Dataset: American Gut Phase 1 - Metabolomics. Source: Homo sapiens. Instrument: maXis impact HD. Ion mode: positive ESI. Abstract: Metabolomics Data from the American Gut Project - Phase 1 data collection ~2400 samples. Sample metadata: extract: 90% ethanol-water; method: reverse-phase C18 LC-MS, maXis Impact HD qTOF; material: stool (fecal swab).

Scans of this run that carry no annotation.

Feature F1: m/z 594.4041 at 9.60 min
{83.083, 5}
{87.045, 4}
{98.984, 6}
{113.133, 4}
{117.090, 8}
{133.094, 5}
{203.126, 4}
{227.198, 28}
{247.215, 6}
{255.234, 12}
{283.262, 12}
{299.061, 4}
{301.750, 5}
{307.215, 4}
{310.308, 7}
{311.304, 4}
{328.343, 4}
{356.243, 4}
{459.779, 4}
{469.362, 5}
{473.485, 4}
{591.392, 10}
{591.936, 8}
{592.405, 6}
{592.453, 5}
{592.512, 4}
{592.890, 4}
{594.404, 100}

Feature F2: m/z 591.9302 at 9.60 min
{87.080, 28}
{117.089, 24}
{155.090, 56}
{181.904, 23}
{198.121, 43}
{227.205, 50}
{255.166, 39}
{255.229, 100}
{265.180, 30}
{282.947, 35}
{283.211, 28}
{283.262, 78}
{284.267, 67}
{295.213, 26}
{309.269, 23}
{310.292, 28}
{311.299, 67}
{327.343, 26}
{387.306, 24}
{436.347, 23}
{459.241, 37}
{475.751, 37}
{485.302, 37}
{588.545, 33}
{589.242, 45}
{589.350, 34}
{589.445, 35}
{590.264, 28}

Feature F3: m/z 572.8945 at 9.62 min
{87.042, 10}
{123.041, 11}
{157.013, 8}
{157.122, 10}
{183.187, 18}
{193.145, 10}
{199.170, 10}
{215.104, 7}
{215.872, 15}
{227.111, 19}
{227.202, 39}
{228.201, 12}
{241.969, 10}
{254.245, 10}
{255.234, 15}
{283.259, 32}
{291.213, 10}
{349.264, 13}
{462.226, 9}
{515.320, 10}
{553.164, 8}
{553.386, 12}
{565.493, 9}
{569.378, 9}
{569.423, 10}
{570.443, 12}
{571.312, 11}
{572.891, 100}

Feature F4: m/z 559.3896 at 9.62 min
{82.071, 8}
{87.039, 5}
{97.101, 6}
{124.084, 32}
{125.086, 16}
{175.065, 8}
{175.114, 9}
{227.202, 9}
{233.166, 10}
{255.228, 7}
{261.167, 12}
{283.242, 9}
{311.292, 5}
{349.246, 9}
{395.058, 6}
{485.233, 6}
{515.314, 6}
{530.411, 7}
{539.400, 8}
{545.483, 9}
{556.365, 23}
{556.484, 9}
{557.288, 7}
{557.328, 6}
{557.362, 14}
{557.446, 11}
{557.479, 13}
{559.383, 100}

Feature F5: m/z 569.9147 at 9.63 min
{101.057, 24}
{226.771, 14}
{227.197, 100}
{235.170, 23}
{255.232, 57}
{271.262, 19}
{282.289, 16}
{283.261, 25}
{285.258, 22}
{299.302, 23}
{300.255, 13}
{305.253, 18}
{309.312, 20}
{311.312, 39}
{312.297, 17}
{328.341, 24}
{418.375, 14}
{439.127, 18}
{451.220, 28}
{469.304, 17}
{511.420, 15}
{552.547, 13}
{553.388, 19}
{566.565, 67}
{567.470, 49}
{567.572, 14}
{568.351, 39}

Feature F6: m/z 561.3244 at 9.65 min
{98.988, 7}
{107.064, 5}
{117.090, 6}
{124.087, 64}
{125.080, 7}
{227.200, 7}
{282.278, 13}
{283.265, 4}
{301.204, 7}
{310.306, 15}
{359.197, 6}
{374.938, 4}
{395.166, 5}
{410.790, 5}
{423.411, 6}
{431.278, 6}
{469.449, 6}
{516.226, 6}
{536.359, 7}
{541.895, 5}
{555.645, 5}
{558.360, 5}
{559.381, 90}
{559.518, 16}
{561.327, 100}

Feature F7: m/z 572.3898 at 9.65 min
{133.087, 17}
{163.059, 15}
{167.105, 21}
{174.906, 18}
{203.127, 18}
{225.940, 16}
{227.203, 100}
{255.224, 15}
{261.132, 13}
{285.038, 18}
{327.202, 18}
{360.319, 14}
{385.323, 22}
{391.139, 14}
{391.379, 13}
{430.317, 14}
{439.369, 14}
{453.205, 21}
{479.330, 20}
{510.487, 17}
{515.464, 13}
{528.354, 13}
{537.211, 16}
{569.318, 13}
{569.403, 29}
{569.465, 26}
{570.419, 38}
{570.488, 32}

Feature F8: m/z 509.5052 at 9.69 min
{87.037, 8}
{99.077, 14}
{104.135, 11}
{215.142, 9}
{225.227, 8}
{226.217, 14}
{226.894, 8}
{227.192, 16}
{253.262, 6}
{254.212, 12}
{254.248, 100}
{255.240, 10}
{255.259, 9}
{256.255, 10}
{271.233, 9}
{271.277, 5}
{272.271, 13}
{282.276, 99}
{283.281, 29}
{299.303, 15}
{300.309, 16}
{310.310, 11}
{459.428, 6}
{465.374, 15}
{467.374, 9}
{492.518, 7}
{507.326, 10}
{509.510, 55}

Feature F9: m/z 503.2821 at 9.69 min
{116.063, 5}
{133.086, 10}
{280.902, 7}
{328.142, 6}
{334.153, 6}
{375.289, 10}
{407.363, 5}
{415.213, 7}
{442.346, 6}
{457.263, 6}
{457.292, 12}
{458.281, 5}
{459.343, 7}
{500.361, 23}
{501.335, 8}
{501.456, 14}
{503.282, 100}

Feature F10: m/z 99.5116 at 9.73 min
{97.009, 100}

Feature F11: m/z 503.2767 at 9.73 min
{87.046, 11}
{105.070, 7}
{184.123, 8}
{360.027, 7}
{399.239, 13}
{415.238, 6}
{457.284, 26}
{500.348, 6}
{501.335, 16}
{501.376, 11}
{503.284, 100}

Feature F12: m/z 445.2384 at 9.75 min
{118.084, 9}
{161.072, 9}
{324.324, 4}
{359.020, 7}
{371.235, 6}
{399.247, 6}
{426.331, 8}
{429.368, 6}
{443.294, 16}
{443.342, 17}
{445.242, 100}

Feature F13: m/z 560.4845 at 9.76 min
{124.085, 100}
{130.089, 27}
{133.091, 24}
{133.976, 28}
{200.102, 19}
{227.204, 82}
{249.223, 13}
{255.237, 46}
{256.234, 69}
{282.278, 16}
{295.098, 24}
{311.298, 19}
{341.184, 15}
{368.260, 31}
{369.220, 20}
{395.394, 21}
{398.782, 24}
{399.219, 33}
{411.257, 16}
{480.342, 20}
{496.254, 28}
{515.325, 15}
{543.459, 22}
{557.360, 15}
{557.550, 20}
{558.367, 33}

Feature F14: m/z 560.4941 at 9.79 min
{123.079, 15}
{124.084, 100}
{125.090, 15}
{171.138, 25}
{227.196, 38}
{249.187, 20}
{255.231, 58}
{282.278, 20}
{283.262, 20}
{284.267, 14}
{310.310, 18}
{327.341, 29}
{369.229, 20}
{457.278, 16}
{513.377, 14}
{515.325, 39}
{516.311, 32}
{519.268, 28}
{531.389, 26}
{542.253, 13}
{550.371, 24}
{557.374, 24}
{558.364, 13}

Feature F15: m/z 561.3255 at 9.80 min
{83.051, 5}
{124.085, 10}
{227.198, 11}
{255.227, 10}
{261.134, 5}
{282.281, 6}
{282.311, 5}
{283.272, 4}
{285.125, 3}
{324.031, 3}
{327.331, 4}
{390.080, 3}
{458.282, 5}
{479.251, 3}
{515.312, 5}
{543.392, 3}
{558.352, 4}
{558.435, 6}
{559.384, 59}
{559.501, 9}
{561.327, 100}

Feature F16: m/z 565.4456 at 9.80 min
{86.098, 7}
{99.080, 3}
{175.124, 6}
{200.064, 6}
{200.168, 6}
{227.201, 5}
{233.173, 4}
{255.189, 5}
{282.278, 21}
{309.331, 7}
{310.314, 18}
{311.307, 5}
{327.336, 6}
{328.340, 10}
{358.297, 5}
{470.317, 7}
{479.308, 5}
{501.446, 5}
{548.358, 7}
{562.321, 14}
{563.345, 9}
{565.440, 100}

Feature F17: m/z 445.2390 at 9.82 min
{341.202, 15}
{385.340, 6}
{399.247, 17}
{400.245, 7}
{417.768, 7}
{425.319, 9}
{442.357, 6}
{443.285, 18}
{443.328, 22}
{443.380, 6}
{445.238, 100}

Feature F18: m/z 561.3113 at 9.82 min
{98.034, 6}
{103.040, 5}
{171.138, 8}
{193.111, 7}
{199.164, 9}
{226.119, 4}
{227.193, 6}
{257.234, 5}
{282.279, 6}
{308.843, 5}
{310.264, 8}
{310.306, 17}
{311.288, 6}
{367.261, 5}
{419.160, 5}
{490.252, 8}
{515.337, 5}
{516.323, 5}
{536.368, 6}
{545.473, 5}
{559.379, 100}
{559.516, 15}

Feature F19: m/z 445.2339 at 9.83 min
{341.190, 11}
{399.233, 4}
{407.122, 8}
{411.229, 5}
{442.410, 5}
{442.451, 3}
{443.229, 6}
{443.287, 13}
{443.330, 23}
{443.403, 5}
{445.240, 100}

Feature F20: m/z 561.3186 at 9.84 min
{87.034, 11}
{110.033, 12}
{171.132, 11}
{194.028, 6}
{227.201, 15}
{250.124, 14}
{282.282, 17}
{299.242, 8}
{309.320, 10}
{310.311, 23}
{327.339, 6}
{369.225, 8}
{399.233, 12}
{400.765, 8}
{448.398, 7}
{457.280, 14}
{458.279, 12}
{497.018, 18}
{515.303, 14}
{516.323, 8}
{545.347, 13}
{557.547, 6}
{557.575, 8}
{558.424, 10}
{559.319, 12}
{559.379, 100}
{559.507, 25}

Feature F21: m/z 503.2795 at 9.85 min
{121.013, 6}
{177.163, 6}
{359.714, 7}
{396.395, 5}
{457.264, 16}
{462.193, 7}
{478.201, 5}
{501.248, 7}
{501.428, 6}
{503.287, 100}

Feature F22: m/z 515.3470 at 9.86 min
{268.175, 63}
{295.177, 52}
{305.171, 50}
{344.089, 52}
{355.209, 39}
{435.364, 37}
{467.370, 61}
{469.349, 93}
{470.370, 48}
{512.152, 59}
{512.348, 39}
{513.337, 100}
{513.383, 96}
{513.507, 50}

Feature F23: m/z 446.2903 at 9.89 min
{81.065, 44}
{109.102, 41}
{183.068, 36}
{206.994, 33}
{207.094, 32}
{209.009, 24}
{226.038, 19}
{251.048, 33}
{254.122, 32}
{255.228, 28}
{283.260, 53}
{295.070, 49}
{300.153, 23}
{318.162, 32}
{341.192, 23}
{400.246, 18}
{402.008, 37}
{427.147, 48}
{443.293, 59}
{443.334, 76}
{444.270, 22}
{444.327, 18}
{446.296, 100}

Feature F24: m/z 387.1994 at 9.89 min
{194.924, 10}
{341.075, 6}
{341.183, 4}
{371.224, 4}
{385.268, 20}
{387.198, 100}

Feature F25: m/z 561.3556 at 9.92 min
{93.067, 12}
{124.086, 17}
{282.277, 18}
{295.120, 8}
{299.144, 9}
{310.311, 13}
{311.141, 9}
{411.264, 10}
{515.324, 13}
{516.317, 9}
{520.282, 9}
{543.300, 9}
{559.324, 12}
{559.382, 100}
{559.518, 23}

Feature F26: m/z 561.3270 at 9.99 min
{124.087, 5}
{171.018, 6}
{177.085, 5}
{200.063, 8}
{229.018, 7}
{247.189, 4}
{282.284, 6}
{283.270, 7}
{310.312, 8}
{342.204, 5}
{363.155, 5}
{480.322, 4}
{513.375, 6}
{515.311, 13}
{516.329, 6}
{540.165, 4}
{541.403, 5}
{558.411, 6}
{559.334, 7}
{559.387, 89}
{559.522, 22}
{561.323, 100}

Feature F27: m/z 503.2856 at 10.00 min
{168.072, 9}
{191.175, 9}
{276.901, 7}
{371.241, 10}
{413.286, 7}
{450.986, 7}
{457.268, 8}
{500.304, 6}
{501.272, 5}
{501.334, 10}
{501.364, 6}
{503.281, 100}

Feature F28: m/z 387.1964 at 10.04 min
{140.053, 5}
{275.177, 6}
{341.190, 4}
{342.203, 5}
{385.257, 11}
{387.198, 100}

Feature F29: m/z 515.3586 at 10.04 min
{98.106, 4}
{241.216, 3}
{247.024, 4}
{280.869, 4}
{283.257, 3}
{289.150, 3}
{397.290, 4}
{460.326, 4}
{473.272, 4}
{512.374, 11}
{512.512, 3}
{512.536, 3}
{513.340, 3}
{515.352, 100}

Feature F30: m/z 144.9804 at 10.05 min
{117.982, 10}
{121.964, 100}
{129.968, 7}
{131.960, 36}
{144.980, 33}

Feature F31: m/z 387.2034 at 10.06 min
{101.078, 5}
{173.053, 4}
{329.021, 5}
{341.196, 19}
{363.141, 4}
{371.219, 3}
{385.154, 8}
{385.254, 30}
{387.199, 100}

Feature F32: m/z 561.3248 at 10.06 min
{88.044, 6}
{134.088, 10}
{310.314, 6}
{331.814, 9}
{393.186, 6}
{415.248, 7}
{436.371, 4}
{467.345, 4}
{473.526, 7}
{515.321, 21}
{518.336, 8}
{523.386, 7}
{558.370, 6}
{558.516, 4}
{559.300, 13}
{559.384, 81}
{559.518, 24}
{561.328, 100}

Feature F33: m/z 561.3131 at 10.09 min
{113.024, 4}
{124.085, 8}
{267.172, 4}
{310.296, 6}
{469.320, 5}
{479.324, 4}
{496.312, 6}
{518.154, 7}
{541.337, 4}
{558.509, 6}
{559.381, 100}
{559.514, 21}

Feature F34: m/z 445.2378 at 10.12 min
{107.086, 4}
{143.108, 8}
{177.130, 5}
{178.992, 3}
{213.000, 7}
{399.236, 12}
{400.224, 5}
{443.215, 5}
{443.293, 19}
{443.337, 15}
{445.242, 100}

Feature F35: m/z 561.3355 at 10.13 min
{124.083, 11}
{125.091, 10}
{209.130, 10}
{217.177, 11}
{283.253, 10}
{294.310, 8}
{305.247, 7}
{310.308, 19}
{311.294, 7}
{322.317, 13}
{457.279, 5}
{473.277, 9}
{476.803, 7}
{503.277, 7}
{515.314, 12}
{541.378, 11}
{555.144, 6}
{558.392, 6}
{558.505, 11}
{559.245, 10}
{559.374, 100}
{559.514, 13}

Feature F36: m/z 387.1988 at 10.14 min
{89.060, 8}
{220.864, 8}
{283.151, 6}
{287.159, 10}
{385.220, 5}
{385.255, 28}
{387.198, 100}

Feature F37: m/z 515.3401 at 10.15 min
{335.152, 31}
{346.045, 43}
{458.343, 33}
{459.839, 21}
{465.349, 23}
{469.375, 36}
{470.363, 26}
{479.324, 22}
{512.406, 24}
{512.510, 38}
{512.841, 19}
{513.297, 40}
{513.335, 100}

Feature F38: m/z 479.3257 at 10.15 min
{98.982, 50}
{124.924, 9}
{203.129, 6}
{227.196, 18}
{267.171, 14}
{311.131, 6}
{311.299, 8}
{424.194, 17}
{435.304, 10}
{435.371, 13}
{476.322, 10}
{479.327, 100}

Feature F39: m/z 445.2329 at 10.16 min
{85.100, 49}
{250.034, 51}
{263.096, 32}
{273.171, 38}
{278.078, 51}
{279.136, 49}
{301.007, 47}
{353.232, 58}
{399.210, 60}
{401.240, 36}
{410.816, 55}
{442.380, 87}
{443.297, 100}
{443.334, 89}

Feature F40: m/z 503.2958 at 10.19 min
{119.086, 33}
{270.887, 25}
{336.020, 28}
{399.215, 25}
{415.415, 38}
{427.149, 22}
{479.955, 18}
{500.370, 30}
{501.287, 25}
{501.343, 100}
{501.416, 24}

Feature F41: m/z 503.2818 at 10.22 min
{198.088, 6}
{254.103, 5}
{387.194, 5}
{435.213, 9}
{457.271, 12}
{458.282, 10}
{500.977, 5}
{501.289, 5}
{501.335, 7}
{501.375, 15}
{503.281, 100}

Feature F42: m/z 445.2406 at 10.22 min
{90.976, 11}
{107.966, 5}
{301.030, 6}
{341.197, 10}
{353.219, 5}
{366.213, 7}
{442.238, 5}
{443.301, 24}
{443.322, 30}
{445.244, 100}

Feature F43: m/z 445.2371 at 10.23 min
{89.058, 20}
{143.084, 19}
{371.228, 15}
{385.276, 14}
{399.233, 41}
{442.306, 16}
{442.416, 11}
{443.300, 100}
{443.341, 43}

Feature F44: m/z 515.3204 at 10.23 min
{123.111, 100}
{257.227, 61}
{268.008, 79}
{411.324, 75}
{426.787, 57}
{457.327, 71}
{475.369, 82}

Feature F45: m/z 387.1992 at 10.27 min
{283.155, 5}
{341.194, 21}
{371.233, 5}
{385.219, 10}
{385.258, 22}
{387.200, 100}

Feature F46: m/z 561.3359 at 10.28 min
{125.089, 6}
{129.089, 6}
{241.108, 8}
{259.122, 4}
{280.297, 5}
{282.283, 7}
{330.840, 6}
{402.217, 4}
{412.279, 5}
{415.231, 4}
{457.261, 4}
{476.961, 5}
{491.173, 8}
{515.321, 19}
{531.360, 7}
{558.360, 6}
{558.508, 4}
{558.931, 7}
{559.383, 100}
{559.505, 15}
{559.551, 9}

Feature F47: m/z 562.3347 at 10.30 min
{82.938, 10}
{139.144, 12}
{140.038, 10}
{259.119, 17}
{285.132, 8}
{299.315, 8}
{302.214, 22}
{310.318, 23}
{400.237, 14}
{458.272, 9}
{493.227, 9}
{515.302, 9}
{515.326, 9}
{516.032, 9}
{516.313, 7}
{517.176, 9}
{559.159, 8}
{559.204, 14}
{559.298, 12}
{559.380, 100}
{559.511, 41}
{560.383, 54}
{560.537, 28}
{562.334, 75}

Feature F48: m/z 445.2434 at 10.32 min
{140.045, 6}
{160.116, 6}
{227.070, 3}
{299.141, 4}
{399.234, 13}
{443.294, 30}
{445.241, 100}

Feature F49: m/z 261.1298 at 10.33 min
{140.035, 5}
{189.084, 6}
{251.902, 7}
{261.130, 100}

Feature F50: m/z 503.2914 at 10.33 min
{158.022, 9}
{182.149, 8}
{191.109, 5}
{211.011, 6}
{308.189, 5}
{325.001, 7}
{355.200, 8}
{413.289, 6}
{418.989, 5}
{425.319, 6}
{457.270, 10}
{458.286, 7}
{459.344, 4}
{461.266, 6}
{483.352, 7}
{500.449, 5}
{501.340, 18}
{501.402, 6}
{503.285, 100}

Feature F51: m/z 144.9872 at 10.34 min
{121.966, 100}
{131.961, 10}
{132.119, 6}
